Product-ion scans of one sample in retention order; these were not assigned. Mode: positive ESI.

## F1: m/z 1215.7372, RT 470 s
226.949 13
270.988 11
351.026 12
362.931 14
390.921 10
415.878 10
425.109 12
447.911 10
448.046 10
517.746 14
637.347 11
648.560 12
696.024 12
726.709 11
813.560 10
956.701 10
1123.542 10
1133.002 10
1170.800 12
1189.836 13
1204.690 10
1215.747 100

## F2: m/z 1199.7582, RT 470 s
107.958 11
149.055 10
175.030 11
217.113 15
219.171 23
226.954 12
255.938 11
269.990 13
373.248 13
395.875 11
488.864 12
521.839 11
530.252 11
541.827 12
583.886 12
601.893 10
603.110 12
737.706 15
760.832 12
941.153 10
1195.837 11
1199.771 100

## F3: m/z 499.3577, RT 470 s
109.067 19
158.966 28
184.888 23
195.108 25
226.944 26
258.732 17
275.968 22
315.179 21
334.276 19
342.270 20
391.208 24
422.201 20
423.363 17
455.338 16
459.312 35
468.728 21
472.134 22
496.338 23
497.235 18
497.328 17
497.368 20
499.363 100

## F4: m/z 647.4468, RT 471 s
116.056 45
146.078 51
158.965 51
167.080 59
201.021 43
214.074 40
225.109 40
280.153 43
287.853 44
311.077 43
362.939 44
408.234 46
459.262 46
477.303 62
537.341 75
584.333 48
586.408 93
588.348 44
629.518 50
645.422 62
645.492 68
647.455 100

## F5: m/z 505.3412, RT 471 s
161.113 27
164.973 37
169.042 37
177.111 37
184.899 100
243.122 24
252.869 33
278.204 18
279.084 42
295.019 19
339.224 30
347.797 33
391.212 21
392.678 29
393.232 35
401.247 14
406.238 35
437.242 28
502.311 23
503.253 21
503.352 52
505.336 77

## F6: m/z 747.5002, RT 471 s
135.871 53
147.076 42
165.168 45
175.128 48
186.889 39
205.084 65
216.102 38
233.080 78
251.096 100
291.080 47
294.134 46
300.880 46
356.882 43
360.161 40
376.269 44
379.231 54
489.018 39
686.469 68
693.331 48
709.374 61
744.529 71
745.503 62

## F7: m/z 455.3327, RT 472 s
107.966 20
120.969 18
184.889 22
187.118 28
193.225 31
211.102 20
245.190 24
275.158 31
283.162 15
315.172 18
343.195 19
348.075 12
371.167 17
376.153 13
386.186 21
412.218 24
415.168 18
438.425 12
446.367 15
451.422 7
452.434 26
455.336 100

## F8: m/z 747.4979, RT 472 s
177.095 19
187.074 16
205.088 26
249.182 21
251.095 48
252.100 18
310.164 17
338.869 18
386.229 16
414.775 16
439.226 17
667.536 20
685.479 25
687.485 20
688.483 23
688.523 18
709.374 25
710.373 36
744.240 17
744.521 23
745.510 26
747.506 100

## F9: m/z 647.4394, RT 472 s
99.041 42
109.065 51
109.100 45
145.068 39
176.138 40
184.898 45
196.113 39
207.138 72
218.008 40
228.101 45
237.240 39
246.144 40
283.117 56
316.242 46
495.514 45
537.331 39
584.399 78
586.411 71
643.914 49
644.403 100
645.418 89
647.444 73

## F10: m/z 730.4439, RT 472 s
157.004 50
163.110 41
172.133 50
226.961 42
251.178 41
272.182 48
294.141 42
301.170 44
306.178 40
318.177 42
324.752 54
346.164 53
374.318 44
406.892 40
670.167 48
670.431 47
686.436 41
727.316 43
727.504 50
727.562 42
728.015 72
728.510 100

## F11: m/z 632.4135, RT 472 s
139.099 55
158.961 79
165.882 71
171.064 64
184.887 66
266.139 100
269.261 64
280.169 54
293.181 83
296.899 49
308.198 51
309.152 58
309.278 65
314.145 50
320.883 60
342.222 54
405.340 61
545.799 77
546.404 60
557.500 52
630.569 86
632.417 88

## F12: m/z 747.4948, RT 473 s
177.097 18
181.192 18
184.888 18
200.874 18
205.088 39
209.074 19
226.949 21
239.002 23
251.094 47
252.101 23
253.103 18
269.099 34
273.056 19
424.285 18
575.374 37
663.493 30
687.479 21
693.371 19
709.375 48
710.372 27
745.525 27
747.499 100

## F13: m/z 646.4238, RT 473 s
106.949 23
200.147 28
207.140 57
213.073 27
219.076 25
234.149 50
251.131 22
256.138 31
262.148 31
320.156 49
389.191 22
472.274 34
474.273 23
534.302 37
537.337 27
584.393 40
585.384 28
586.420 27
643.461 27
643.930 35
644.417 96
646.428 100

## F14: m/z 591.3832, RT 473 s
184.895 14
252.878 15
291.909 11
303.849 11
309.322 14
310.305 16
311.317 14
349.142 12
390.885 18
461.256 11
478.275 17
479.251 14
480.250 11
497.350 13
515.398 18
585.599 14
588.422 12
588.825 11
589.372 26
589.444 14
589.538 11
591.391 100

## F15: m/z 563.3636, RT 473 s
108.090 13
133.068 13
133.075 18
135.001 13
135.985 17
150.092 17
151.079 20
161.060 14
179.072 43
197.082 28
206.138 13
211.070 16
239.093 16
273.168 14
281.293 14
341.287 17
391.218 19
448.274 19
449.269 18
560.395 67
561.391 48
563.369 100

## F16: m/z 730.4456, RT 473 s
150.048 52
200.944 46
215.135 51
216.925 52
233.082 44
234.157 46
252.888 53
254.164 81
261.142 46
294.136 46
319.195 47
372.165 51
374.237 57
404.947 44
476.299 45
477.327 46
554.341 54
670.413 79
680.526 45
728.005 82
728.499 100
730.448 46

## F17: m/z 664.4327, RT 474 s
136.076 9
146.136 12
158.965 10
170.996 10
176.075 9
194.091 9
223.095 10
225.106 10
245.162 9
252.872 10
283.263 19
298.881 11
300.855 12
307.185 9
311.297 14
335.189 9
471.330 10
495.762 9
548.313 9
571.896 12
661.463 22
664.436 100

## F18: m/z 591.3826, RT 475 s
282.152 12
326.918 12
342.818 14
346.284 15
385.243 12
391.153 12
413.195 13
415.171 18
415.321 12
468.163 12
479.261 31
479.335 18
480.261 12
482.980 13
573.391 12
587.521 14
588.318 14
588.418 19
588.559 12
588.670 13
589.433 15
591.387 100

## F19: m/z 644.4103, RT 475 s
107.967 9
109.098 10
145.070 9
159.083 11
162.125 10
207.102 10
207.139 9
256.135 15
275.148 10
291.155 9
320.154 20
472.276 31
533.312 18
576.410 13
584.395 19
585.367 13
586.401 15
587.413 17
641.458 10
642.420 100
642.496 10
644.413 43

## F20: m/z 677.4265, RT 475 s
98.997 52
135.000 57
165.057 54
188.020 52
281.086 52
360.311 50
435.160 64
455.189 61
505.278 65
506.274 52
554.613 52
589.416 52
590.444 54
617.390 73
623.106 71
642.908 64
642.956 61
643.455 65
643.932 88
674.460 65
675.453 57
677.421 100

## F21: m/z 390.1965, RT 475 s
111.118 43
139.075 30
143.009 69
144.995 33
145.046 29
148.108 17
149.023 30
176.105 100
177.111 30
184.889 29
210.022 40
225.982 16
232.169 31
234.769 27
247.160 39
269.257 22
289.121 29
299.276 18
304.274 28
347.140 32
357.288 22
390.193 29

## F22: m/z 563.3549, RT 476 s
108.886 19
115.927 20
133.066 34
151.079 34
153.093 17
161.061 23
179.074 89
181.091 19
181.122 18
184.886 32
197.078 100
213.064 17
239.090 38
276.130 20
310.326 18
390.201 20
448.277 48
449.272 22
451.225 22
504.336 29
560.394 54
561.390 45

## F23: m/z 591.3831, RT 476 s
184.892 21
213.111 16
252.881 15
260.268 15
281.159 19
281.286 16
309.068 15
310.312 16
367.144 19
368.144 14
381.300 15
405.175 16
447.822 16
479.258 42
479.545 15
480.286 16
517.379 16
518.339 17
524.214 16
551.622 23
589.425 23
591.392 100

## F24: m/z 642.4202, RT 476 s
134.068 8
161.138 9
164.922 9
186.128 8
188.135 8
189.132 8
205.133 9
234.152 8
235.178 10
280.162 9
281.159 9
283.266 18
311.288 8
316.152 10
472.254 12
474.281 17
477.319 20
478.315 11
534.303 17
626.545 9
639.534 8
642.425 100

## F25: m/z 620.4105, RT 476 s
144.081 11
214.129 10
219.173 9
222.121 8
233.904 9
240.966 7
251.156 8
269.172 7
284.812 7
291.121 9
296.148 8
338.169 9
366.401 9
449.260 7
478.318 9
491.411 7
554.524 8
565.356 8
617.461 14
618.425 10
618.649 7
620.414 100

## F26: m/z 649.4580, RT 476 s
117.059 23
162.133 35
177.058 27
177.092 25
205.088 59
213.070 23
216.139 28
223.098 100
224.100 66
234.140 30
262.147 43
265.115 43
280.151 25
477.321 30
526.397 39
535.297 36
586.401 31
587.454 31
590.378 24
646.425 89
647.426 68
649.460 75

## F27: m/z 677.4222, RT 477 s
129.995 24
176.064 25
177.098 26
187.080 23
205.093 29
228.069 27
229.816 26
279.082 23
348.915 24
366.206 28
392.295 28
393.153 55
487.338 25
548.313 30
617.407 97
618.424 33
642.427 48
643.420 31
674.468 33
675.375 24
675.462 54
677.422 100

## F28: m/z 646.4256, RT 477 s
150.124 11
174.125 11
190.164 11
201.128 11
205.086 11
207.134 12
216.141 24
223.096 42
234.153 19
262.145 14
280.160 12
396.269 17
414.265 13
474.283 17
475.292 14
586.408 52
587.404 16
589.388 10
590.403 10
643.416 11
644.412 25
646.429 100

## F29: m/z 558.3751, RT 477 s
124.107 29
159.121 24
161.821 26
190.122 46
209.126 29
218.128 24
234.113 33
236.126 55
253.151 27
254.141 43
274.126 22
334.132 34
356.375 25
386.238 37
388.244 77
401.128 25
445.900 26
446.250 79
448.270 47
500.372 99
501.368 29
558.376 100

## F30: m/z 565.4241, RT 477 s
133.066 23
135.079 34
151.075 36
162.062 24
179.072 90
180.074 22
197.083 63
233.135 22
239.084 38
247.091 20
279.086 36
317.176 22
355.309 20
369.211 30
391.220 29
401.327 22
451.237 45
503.339 25
549.344 27
562.280 21
563.370 100
565.429 69

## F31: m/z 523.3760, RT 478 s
179.109 32
241.090 25
252.878 25
262.156 34
269.862 30
309.173 23
323.846 28
337.166 28
338.184 36
339.184 24
355.114 24
362.025 26
368.278 25
371.221 24
466.770 36
476.286 24
479.345 24
481.282 100
509.298 26
520.412 24
520.576 30
523.383 85

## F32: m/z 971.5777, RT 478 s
280.256 25
289.886 20
301.170 21
329.154 26
329.249 46
330.726 24
413.224 21
507.279 23
648.464 21
746.082 21
857.437 32
860.468 31
869.519 27
897.511 100
898.515 77
899.525 37
900.526 30
916.513 22
954.586 24
968.656 30
971.574 26
971.584 36

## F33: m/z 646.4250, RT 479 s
161.131 20
216.140 22
244.142 33
245.146 28
262.145 40
278.137 30
280.157 29
362.158 20
478.320 24
526.395 23
527.400 20
528.360 20
535.317 26
568.424 27
586.403 47
587.414 26
642.932 24
643.388 19
643.920 20
643.953 20
644.412 44
646.433 100

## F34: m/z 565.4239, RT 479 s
115.059 14
120.084 15
124.928 14
125.002 15
133.063 17
135.082 22
148.111 15
151.080 15
158.969 16
170.094 20
179.064 24
179.085 15
197.081 100
213.067 19
213.111 15
242.130 14
280.096 15
310.310 22
451.242 29
507.301 17
563.369 49
565.424 24

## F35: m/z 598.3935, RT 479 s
129.986 6
226.962 6
242.210 5
242.929 7
282.145 6
283.252 6
289.172 7
291.046 7
294.004 6
311.296 6
312.333 7
316.060 6
343.350 7
365.240 6
387.826 7
437.205 6
453.149 5
508.337 6
567.288 7
595.392 11
595.464 7
598.401 100

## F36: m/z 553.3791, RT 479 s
181.134 12
209.137 20
213.108 14
219.123 17
234.126 15
236.137 18
254.140 13
298.330 13
298.355 12
341.309 12
365.240 12
366.241 17
386.225 12
391.289 14
480.875 15
487.251 13
495.935 13
504.369 19
550.630 33
551.356 23
551.625 32
553.380 100

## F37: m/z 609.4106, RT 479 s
148.091 25
154.102 24
174.128 22
206.086 20
223.145 20
239.104 19
251.851 19
255.238 19
267.920 19
282.280 25
310.305 31
339.144 19
374.171 20
561.869 23
576.385 37
576.889 37
577.296 21
577.411 22
578.272 20
606.482 32
607.526 28
609.419 100

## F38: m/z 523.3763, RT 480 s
121.068 30
164.072 28
172.920 24
184.896 30
186.193 36
208.123 28
235.056 34
237.096 27
265.959 27
283.264 28
321.857 32
328.244 36
375.331 32
397.274 27
428.168 30
437.230 28
477.307 26
481.288 100
482.281 56
521.279 28
521.311 28
523.378 98

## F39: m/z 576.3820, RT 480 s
107.078 9
113.135 8
122.098 10
124.087 9
132.998 12
133.090 8
181.056 11
182.895 9
188.944 8
226.955 10
239.967 8
295.191 12
389.195 12
506.320 10
513.439 8
522.293 8
526.824 8
547.288 10
559.404 8
573.408 23
574.510 8
576.388 100

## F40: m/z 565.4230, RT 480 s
107.087 22
108.076 17
151.073 22
160.084 18
162.084 18
179.065 17
184.894 24
226.949 24
239.042 16
296.158 20
310.322 18
315.013 26
331.182 18
390.268 17
391.177 18
398.127 17
503.338 46
531.774 24
544.661 26
562.412 17
563.374 100
565.426 70

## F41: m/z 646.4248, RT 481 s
116.023 45
141.146 47
172.112 89
177.101 49
191.139 45
195.060 46
206.158 50
226.952 45
234.160 48
235.143 58
262.140 45
298.165 47
302.132 100
371.167 47
391.283 86
414.257 52
532.371 45
534.323 73
586.420 95
642.421 44
643.411 48
643.931 44

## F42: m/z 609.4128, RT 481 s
148.038 27
184.895 25
200.868 21
255.237 24
256.263 27
263.104 21
268.008 22
279.154 26
279.839 20
282.309 35
283.270 52
310.305 31
311.291 35
311.934 21
329.265 24
355.083 20
441.209 23
576.895 41
606.399 21
607.382 28
607.422 36
609.413 100

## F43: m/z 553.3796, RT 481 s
150.062 12
162.138 10
177.117 9
190.121 11
218.129 8
219.129 9
232.136 10
235.208 12
236.126 12
265.975 9
281.166 9
313.179 10
359.217 11
391.278 36
392.282 22
434.255 9
455.342 9
474.368 10
482.321 10
485.267 10
550.633 22
553.380 100

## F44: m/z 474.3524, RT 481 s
97.025 21
97.068 23
116.054 93
125.060 55
145.058 23
153.055 78
171.068 52
172.115 52
173.119 36
174.110 29
184.892 24
191.009 21
253.079 26
254.057 22
305.173 31
347.179 31
362.237 80
365.192 67
376.416 26
417.298 45
472.341 28
474.354 100

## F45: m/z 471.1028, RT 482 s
116.051 51
125.055 16
125.073 16
126.028 15
142.075 13
153.054 19
154.056 13
164.111 15
172.081 15
172.116 100
173.113 26
174.109 16
183.105 13
184.887 16
197.971 14
220.070 15
222.009 16
284.021 21
286.013 14
286.038 17
362.234 26
469.386 15

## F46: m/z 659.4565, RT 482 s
223.141 27
269.153 24
307.203 16
329.244 23
333.146 24
334.126 20
335.264 18
336.288 15
353.212 44
382.275 19
386.229 25
391.240 16
417.277 27
418.271 15
465.335 16
467.329 24
487.317 19
547.329 49
548.326 15
577.462 30
599.449 32
659.458 100

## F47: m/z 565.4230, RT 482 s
133.068 20
158.966 20
164.062 22
173.080 18
197.085 50
216.923 18
232.133 18
239.096 18
240.124 18
240.961 20
247.079 19
257.112 18
310.322 20
329.197 21
369.200 19
388.035 19
453.234 20
502.357 18
503.325 18
562.414 38
563.373 89
565.425 100

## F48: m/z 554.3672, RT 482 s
107.054 8
107.968 7
133.095 8
158.091 7
158.966 7
168.903 7
234.110 7
237.136 6
252.123 13
279.174 7
290.049 9
311.298 8
313.180 7
358.245 7
391.283 54
392.289 19
402.174 7
421.176 7
443.289 7
551.632 12
552.349 7
554.373 100

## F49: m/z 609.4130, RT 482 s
169.986 22
184.885 27
187.922 19
198.980 21
228.833 21
235.887 22
247.064 19
255.223 19
281.060 25
283.256 33
316.719 20
362.234 22
519.015 20
529.313 22
554.375 19
576.867 21
586.814 23
606.532 20
606.919 21
607.346 21
607.442 51
609.419 100

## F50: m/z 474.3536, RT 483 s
106.986 24
111.070 26
115.989 23
116.054 72
117.062 21
125.063 20
128.144 20
134.987 20
153.053 23
155.065 23
171.067 21
172.076 36
172.115 75
197.073 20
204.089 29
249.073 45
250.109 36
361.188 21
362.233 100
363.233 35
365.196 36
456.938 22

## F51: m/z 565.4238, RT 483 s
97.109 13
158.960 15
163.075 15
173.083 50
176.977 14
180.073 14
181.081 13
191.966 13
221.153 13
226.960 20
242.961 13
255.115 16
283.203 18
293.882 13
370.241 17
494.497 14
495.299 20
505.346 19
524.813 14
532.351 20
563.379 78
565.432 100

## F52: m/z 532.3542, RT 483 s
136.116 11
140.143 10
158.963 10
177.109 9
211.030 10
226.947 11
249.057 8
289.051 10
307.231 9
327.251 14
329.241 10
399.325 10
412.121 11
461.437 12
487.349 9
487.960 10
491.254 9
495.211 10
495.300 52
529.414 12
530.382 9
532.361 100

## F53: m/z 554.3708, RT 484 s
129.989 15
144.075 24
145.097 25
148.965 25
181.998 16
191.120 18
243.144 19
357.146 19
370.191 17
375.159 17
386.230 17
391.284 22
396.169 20
443.286 15
445.300 17
513.283 17
523.332 15
550.650 16
551.357 20
551.643 43
552.380 18
554.378 100

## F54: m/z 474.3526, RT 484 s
115.996 24
116.055 43
117.057 22
147.110 21
153.054 26
172.117 100
173.122 32
206.916 26
249.068 65
305.133 59
306.134 37
360.217 22
361.198 75
362.192 22
362.227 32
364.431 22
413.249 20
414.277 23
417.254 20
471.333 36
472.351 22
474.358 48

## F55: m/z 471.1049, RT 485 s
109.105 12
116.053 42
121.029 14
128.144 20
136.125 12
159.116 13
171.966 14
172.117 100
173.119 16
193.043 18
202.251 18
208.072 12
210.892 12
249.070 20
250.968 14
305.132 24
306.133 12
307.902 13
361.192 49
362.191 18
413.269 12
469.339 15

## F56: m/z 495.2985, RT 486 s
102.125 6
116.051 7
128.146 7
133.104 6
155.065 8
156.979 5
158.961 7
175.935 7
252.872 7
294.022 6
316.793 7
319.064 6
346.792 7
390.037 6
425.315 6
430.924 5
432.433 6
479.228 6
487.854 7
493.217 11
493.310 9
495.302 100

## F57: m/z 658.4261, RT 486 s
107.050 13
173.129 19
201.125 15
228.140 43
229.136 13
246.148 22
247.133 17
248.133 13
256.136 22
274.148 31
292.158 71
293.153 16
310.177 15
314.134 25
374.162 19
426.263 21
486.284 28
546.303 20
547.313 12
598.412 64
599.413 19
658.430 100

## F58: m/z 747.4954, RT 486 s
159.082 16
177.088 13
205.086 35
223.095 18
233.082 22
251.092 41
252.091 13
269.105 28
317.176 14
391.284 20
463.240 13
685.467 18
687.468 18
693.355 29
709.389 100
710.374 19
744.466 20
744.536 13
745.463 14
745.505 14
745.536 29
747.503 97

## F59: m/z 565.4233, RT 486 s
158.966 23
175.125 27
199.132 19
201.131 22
208.948 18
230.127 20
277.176 22
277.219 20
282.272 19
333.134 19
391.283 18
397.239 18
430.457 19
457.295 18
481.273 18
533.378 22
545.001 20
545.507 21
562.856 19
563.378 93
563.456 20
565.421 100

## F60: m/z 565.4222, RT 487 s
147.121 21
175.113 18
202.122 46
220.127 21
226.951 42
248.124 31
266.143 22
269.242 18
272.107 18
282.279 26
282.301 18
406.873 26
409.160 19
411.167 18
479.036 21
532.850 17
562.361 18
562.405 21
562.880 19
563.303 20
563.379 100
565.426 80

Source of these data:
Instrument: maXis
Method: Bruker maXis qTOF, positive ESI, C18 reversed phase LC-MS/MS
Run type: standard
Material: natural product library compound MLS001142796
Study: NIH Natural Products Library
